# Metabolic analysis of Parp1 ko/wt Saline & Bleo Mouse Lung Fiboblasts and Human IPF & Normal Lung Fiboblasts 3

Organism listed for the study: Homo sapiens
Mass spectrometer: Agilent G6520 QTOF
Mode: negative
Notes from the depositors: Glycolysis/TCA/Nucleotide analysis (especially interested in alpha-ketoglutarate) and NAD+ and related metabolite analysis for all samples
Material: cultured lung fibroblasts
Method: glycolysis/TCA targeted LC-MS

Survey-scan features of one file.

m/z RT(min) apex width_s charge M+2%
968.989 0.63 5.8e2 20 - -
210.931 0.66 1.5e3 71 - -
271.084 0.68 5.8e2 23 - -
171.101 0.70 6.0e2 14 - -
250.037 0.71 6.1e2 46 - -
257.925 0.71 6.0e2 12 - -
208.070 0.75 1.2e3 24 - -
248.043 0.76 1.3e3 61 - -
209.065 0.76 5.9e2 11 - -
121.031 0.78 1.2e3 8 - -
271.157 0.80 6.6e2 24 - -
388.821 0.80 6.6e2 16 - -
982.282 0.80 6.4e2 9 - -
209.933 0.80 5.9e2 25 - -
299.001 0.81 1.0e3 14 - -
347.008 0.81 7.8e2 68 - -
223.020 0.81 7.1e2 12 - -
305.013 0.81 6.9e2 11 - -
263.050 0.83 1.1e3 24 - -
235.178 0.83 9.6e2 11 - -
174.987 0.83 7.9e2 19 - -
195.033 0.83 6.2e2 11 - -
332.914 0.86 7.4e2 32 - -
1034.990 0.86 6.9e2 82 - -
194.907 0.88 8.2e2 26 - -
225.079 0.88 6.2e2 12 - -
807.989 0.90 1.5e3 72 - -
999.004 0.90 7.3e2 7 - -
152.935 0.90 7.0e2 13 - -
1006.970 0.90 6.4e2 9 - -
469.950 0.90 5.8e2 12 - -
305.020 0.94 1.1e3 21 - -
345.089 0.94 5.9e2 13 - -
150.934 0.96 1.0e3 39 - -
303.233 0.98 6.4e2 20 - -
274.051 1.01 8.9e2 32 - -
194.903 1.01 7.9e2 9 - -
199.166 1.01 6.6e2 8 - -
303.229 1.03 5.8e2 14 - -
171.101 1.04 7.6e2 14 - -
435.080 1.06 1.1e3 8 - -
968.995 1.06 8.6e2 83 - -
136.889 1.06 7.4e2 19 - -
330.918 1.09 9.9e2 58 - -
235.178 1.09 7.5e2 17 - -
279.231 1.09 6.0e2 20 - -
183.007 1.11 6.7e2 7 - -
715.972 1.13 1.1e3 47 - -
339.027 1.13 6.4e2 8 - -
211.063 1.13 6.1e2 18 - -
130.087 1.14 7.8e2 33 - -
709.939 1.18 7.0e2 42 - -
325.015 1.18 6.5e2 28 - -
982.273 1.18 6.2e2 12 - -
286.913 1.18 6.1e2 15 - -
225.081 1.18 5.7e2 11 - -
271.083 1.19 6.7e2 8 - -
1046.004 1.21 9.5e2 39 - -
151.052 1.21 7.6e2 54 - -
299.003 1.21 6.6e2 11 - -
262.064 1.21 6.5e2 7 - -
897.026 1.21 6.1e2 9 - -
121.032 1.23 1.1e3 25 - -
174.990 1.23 8.8e2 24 - -
305.017 1.23 7.1e2 15 - -
357.931 1.23 6.2e2 15 - -
449.094 1.23 5.7e2 16 - -
194.905 1.24 7.9e2 7 - -
92.927 1.26 6.4e2 32 - -
435.083 1.31 1.1e3 37 - -
235.182 1.31 9.5e2 6 - -
265.145 1.31 6.2e2 9 - -
298.997 1.33 7.3e2 17 - -
299.002 1.34 7.5e2 6 - -
250.038 1.34 7.4e2 11 - -
208.071 1.36 1.6e3 46 - -
271.087 1.36 6.9e2 5 - -
262.058 1.36 6.3e2 25 - -
276.932 1.38 6.1e2 5 - -
274.051 1.39 1.1e3 55 - -
312.908 1.39 9.0e2 19 - -
345.087 1.39 6.3e2 25 - -
116.971 1.41 1.2e3 23 - -
332.914 1.43 6.2e2 16 - -
1007.993 1.44 9.1e2 29 - -
305.020 1.44 8.0e2 10 - -
1007.992 1.46 9.3e2 9 - -
593.976 1.46 6.7e2 83 - -
227.199 1.48 1.2e3 11 - -
999.013 1.48 7.1e2 15 - -
113.020 1.48 6.0e2 22 - -
209.064 1.49 5.8e2 10 - -
305.015 1.54 8.3e2 21 - -
715.976 1.54 7.0e2 9 - -
116.073 1.54 6.9e2 50 - -
449.099 1.54 6.4e2 43 - -
249.973 1.54 5.7e2 26 - -
1046.010 1.56 7.1e2 33 - -
828.989 1.56 6.0e2 35 - -
299.001 1.57 9.5e2 11 - -
